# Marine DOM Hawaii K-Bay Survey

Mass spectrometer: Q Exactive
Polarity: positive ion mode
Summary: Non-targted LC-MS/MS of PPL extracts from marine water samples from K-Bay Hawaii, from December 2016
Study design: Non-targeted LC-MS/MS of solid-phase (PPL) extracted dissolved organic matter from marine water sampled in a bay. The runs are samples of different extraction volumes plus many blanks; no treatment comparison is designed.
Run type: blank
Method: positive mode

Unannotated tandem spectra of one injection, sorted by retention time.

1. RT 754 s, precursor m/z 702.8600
Dominant: 226.952 158.964 90.977 | Intermediate: 362.926 | Minor: 227.955 430.914 294.938 87.044

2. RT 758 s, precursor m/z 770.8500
Dominant: 226.952 158.964 90.977 | Intermediate: 362.926 430.914 | Minor: 227.955 294.938

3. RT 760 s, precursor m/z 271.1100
Dominant: 135.003 230.140 | Intermediate: 231.123 162.999 254.248 124.087 | Minor: 148.087 149.071 230.091 90.976

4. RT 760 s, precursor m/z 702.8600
Dominant: 226.952 158.964 90.977 | Intermediate: 362.926 | Minor: 430.914 294.938 227.955 87.044

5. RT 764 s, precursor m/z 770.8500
Dominant: 226.952 158.964 90.977 | Intermediate: 362.926 430.913 | Minor: 227.954 294.937

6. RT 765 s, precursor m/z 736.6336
Dominant: 736.632 | Intermediate: 457.376 455.360 226.952 158.964 90.977 456.367 | Minor: 458.381 243.942 107.967 170.030 91.926 357.990

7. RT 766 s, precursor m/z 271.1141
Dominant: 271.115 135.003 230.140 | Intermediate: 231.124 162.998 254.248 | Minor: 225.110 148.086 136.007 189.113 90.977 246.111 124.087 230.091 195.022 82.914 89.930

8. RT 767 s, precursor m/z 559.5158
Dominant: 559.518 | Intermediate: 519.261 | Minor: 90.977 226.952 135.003 495.204 430.047 428.813 162.998 143.153 249.162

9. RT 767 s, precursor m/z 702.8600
Dominant: 226.952 158.964 90.977 | Intermediate: 362.927 | Minor: 87.044 430.914 294.938 227.955

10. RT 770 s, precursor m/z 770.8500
Dominant: 226.952 158.964 90.977 | Intermediate: 362.926 430.914 | Minor: 227.955 294.938

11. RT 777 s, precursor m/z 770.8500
Dominant: 226.952 158.964 90.977 | Intermediate: 362.927 430.914 | Minor: 294.939 227.955

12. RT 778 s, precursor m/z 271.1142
Dominant: 271.115 135.003 230.140 | Intermediate: 231.124 162.998 254.248 148.087 | Minor: 124.087 136.006 225.110 149.071 90.976 189.113

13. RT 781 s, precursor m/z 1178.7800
Dominant: 226.952 158.965 | Intermediate: 90.977 362.926 430.915 566.890 | Minor: 498.900 91.925 294.939 363.928 227.955 350.014 538.846 511.375 274.927

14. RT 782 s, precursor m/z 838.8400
Dominant: 226.952 158.964 | Intermediate: 362.926 90.977 430.914 | Minor: 294.938 227.955 431.918

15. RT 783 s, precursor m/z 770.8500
Dominant: 226.952 158.964 90.977 | Intermediate: 362.927 | Minor: 430.914 227.955 294.938 218.920 107.967 159.967

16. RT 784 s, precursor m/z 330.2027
Dominant: 207.124 124.087 165.114 | Intermediate: 166.098 148.087 208.127 83.060 | Minor: 166.117 230.140 125.091 125.071 90.977 231.124 220.935 167.101 107.060

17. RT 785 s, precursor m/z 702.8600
Dominant: 226.952 158.964 | Intermediate: 90.977 362.927 | Minor: 294.938 430.914 227.955 350.893

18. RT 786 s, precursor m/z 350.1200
Dominant: 90.977 286.932 232.928 268.061 | Intermediate: 282.904 84.960 250.939 326.921 268.921 258.938 309.087 | Minor: 262.875 288.941 257.876 300.916 220.935 285.872 327.905 204.934 91.928 220.885 326.847 176.940 186.922 124.087 80.949

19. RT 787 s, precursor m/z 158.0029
Dominant: 125.002 106.992 97.008 | Intermediate: 78.997 128.951 | Minor: 146.961 148.018 135.945 117.959 153.956 130.008 125.961

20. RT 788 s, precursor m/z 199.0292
Dominant: 125.002 106.992 158.003 128.951 | Intermediate: 176.013 146.961 97.008 135.945 158.961 153.956 | Minor: 88.968 176.971 125.961 78.997 107.950 114.971 148.018 159.006 148.977 130.008 90.948 117.960

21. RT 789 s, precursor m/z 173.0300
Dominant: 150.014 122.019 | Intermediate: 132.004 99.003 | Minor: 149.940 151.018 173.030 97.008 104.009

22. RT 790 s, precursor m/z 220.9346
Dominant: 174.985 90.977 198.001 | Intermediate: 178.123 119.049 111.968 157.974 139.963 163.039 | Minor: 129.979 91.054 198.018 135.044 153.980 156.975 84.960 175.984 198.927 175.962 179.990 198.978 199.001 154.988

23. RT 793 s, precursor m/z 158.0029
Dominant: 125.002 106.992 97.008 | Intermediate: 128.951 146.961 135.945 78.997 153.956 | Minor: 125.961 90.948 88.968 107.950 148.018 130.008

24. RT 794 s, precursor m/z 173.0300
Dominant: 150.014 122.019 | Intermediate: 132.004 99.003 | Minor: 148.977 151.018 173.030 97.008 149.979 130.966

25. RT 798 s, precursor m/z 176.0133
Dominant: 125.003 128.951 106.992 | Intermediate: 146.961 97.008 158.003 135.945 176.013 153.956 125.961 | Minor: 88.969 148.018 78.997 166.029 107.951 158.961 149.023 90.948 114.972 84.960 130.008

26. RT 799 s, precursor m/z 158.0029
Dominant: 125.002 106.992 97.008 128.951 | Intermediate: 146.961 135.945 153.956 78.997 | Minor: 125.961 90.948 107.950 88.968 114.971 148.018

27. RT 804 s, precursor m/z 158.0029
Dominant: 125.002 106.992 128.951 97.008 | Intermediate: 146.961 135.945 153.956 78.997 90.948 125.961 | Minor: 88.968 107.950 114.971 148.018 89.940 108.958 105.935

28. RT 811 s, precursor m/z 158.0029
Dominant: 125.002 106.992 128.951 97.008 | Intermediate: 146.961 135.945 153.956 125.961 78.997 90.948 88.968 | Minor: 107.950 114.971 89.940 108.958 105.935 148.018

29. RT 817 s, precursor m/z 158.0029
Dominant: 125.002 106.992 97.008 128.951 | Intermediate: 146.961 135.945 153.956 78.997 125.961 90.948 | Minor: 88.968 107.950 114.971 148.018 89.940 108.958 105.935

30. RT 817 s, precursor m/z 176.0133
Dominant: 125.002 128.951 106.992 146.961 | Intermediate: 135.945 158.003 97.008 153.956 176.013 125.961 88.968 | Minor: 158.961 107.950 78.997 90.948 114.972 148.018 149.023 130.008

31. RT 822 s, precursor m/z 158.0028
Dominant: 125.002 106.992 97.008 128.951 | Intermediate: 146.961 135.945 153.956 78.997 125.961 90.948 | Minor: 88.968 107.950 114.971 148.018

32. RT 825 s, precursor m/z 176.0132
Dominant: 125.003 128.951 106.992 146.961 | Intermediate: 135.945 158.003 97.008 153.956 176.013 125.961 88.968 | Minor: 158.961 107.950 78.997 114.971 90.948 149.024 148.018

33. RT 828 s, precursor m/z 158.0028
Dominant: 125.002 106.992 97.008 128.951 | Intermediate: 146.961 135.945 153.956 78.997 125.961 90.948 | Minor: 88.968 107.950 114.971 148.018

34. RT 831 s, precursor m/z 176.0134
Dominant: 125.003 128.951 106.992 146.961 | Intermediate: 158.003 135.945 97.008 153.956 176.013 88.969 125.961 | Minor: 158.961 107.950 78.997 90.948 114.971 148.018 149.023

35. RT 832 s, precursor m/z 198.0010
Dominant: 174.985 125.003 158.003 198.001 | Intermediate: 106.992 176.013 97.008 | Minor: 156.975 175.984 126.955 179.990 144.966 100.076 78.997

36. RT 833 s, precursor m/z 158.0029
Dominant: 125.002 106.992 97.008 128.951 | Intermediate: 146.961 135.945 153.956 78.997 125.961 90.948 | Minor: 88.968 107.950 114.971 89.940

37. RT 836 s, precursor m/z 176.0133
Dominant: 125.002 128.951 106.992 146.961 | Intermediate: 135.945 158.003 97.008 153.956 176.013 88.968 125.961 158.961 | Minor: 107.950 78.997 114.971 90.948 149.023 148.019

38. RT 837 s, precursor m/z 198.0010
Dominant: 174.985 125.002 198.001 | Intermediate: 158.003 106.992 176.013 | Minor: 156.975 97.008 175.984 126.955 179.990 100.076

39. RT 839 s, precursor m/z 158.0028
Dominant: 125.002 106.992 97.008 128.951 | Intermediate: 146.961 135.945 153.956 78.997 125.961 | Minor: 90.948 88.968 107.950 114.971

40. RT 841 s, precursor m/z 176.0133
Dominant: 125.003 128.951 106.992 146.961 | Intermediate: 135.945 158.003 97.008 153.956 176.013 88.968 125.961 158.961 | Minor: 107.950 78.997 114.972 90.948 148.018 149.024 130.008

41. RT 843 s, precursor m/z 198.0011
Dominant: 174.985 125.003 198.001 | Intermediate: 158.003 106.992 176.013 | Minor: 156.975 97.008 175.984 179.990 126.956 100.076 144.966

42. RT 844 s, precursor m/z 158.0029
Dominant: 125.002 106.992 97.008 | Intermediate: 128.951 146.961 135.945 153.956 78.997 | Minor: 125.961 90.948 88.968 107.950 114.971

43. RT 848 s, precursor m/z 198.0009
Dominant: 174.985 125.003 198.001 | Intermediate: 158.003 106.992 176.013 | Minor: 156.975 175.984 97.008 179.990 126.955 100.076 144.966

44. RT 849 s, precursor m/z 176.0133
Dominant: 125.003 128.951 106.992 146.961 | Intermediate: 158.003 97.008 135.945 153.956 176.013 88.968 125.961 158.961 | Minor: 107.950 78.997 114.972 90.948 148.018 149.023

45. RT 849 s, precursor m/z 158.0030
Dominant: 125.002 106.992 97.008 | Intermediate: 128.951 146.961 135.945 153.956 78.997 | Minor: 125.961 90.948 107.950 88.968 114.971

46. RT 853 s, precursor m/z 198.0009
Dominant: 174.985 125.002 198.001 | Intermediate: 158.003 106.992 176.013 | Minor: 156.975 97.008 175.984 179.990 100.076 126.955 144.966

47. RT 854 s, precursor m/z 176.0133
Dominant: 125.003 128.951 106.992 146.961 | Intermediate: 158.003 97.008 135.945 153.956 176.013 88.968 125.961 | Minor: 158.961 107.950 78.997 114.972 90.948 149.024 148.019 130.008

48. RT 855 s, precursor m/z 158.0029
Dominant: 125.002 106.992 97.008 | Intermediate: 128.951 146.961 135.945 153.956 78.997 | Minor: 125.961 90.948 88.968 107.950 114.972

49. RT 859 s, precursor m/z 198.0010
Dominant: 174.985 125.003 198.001 | Intermediate: 106.992 158.003 176.013 | Minor: 156.975 175.984 97.008 179.990 126.956 100.076

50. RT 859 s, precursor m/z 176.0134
Dominant: 125.002 128.951 106.992 146.961 | Intermediate: 158.003 97.008 135.945 153.956 176.013 88.968 125.961 | Minor: 158.961 107.950 78.997 114.971 90.948 148.019 149.023 130.008 126.006

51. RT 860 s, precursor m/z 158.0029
Dominant: 125.003 106.992 97.008 | Intermediate: 128.951 146.961 135.945 153.956 78.997 | Minor: 125.961 90.948 88.968 107.950 114.972
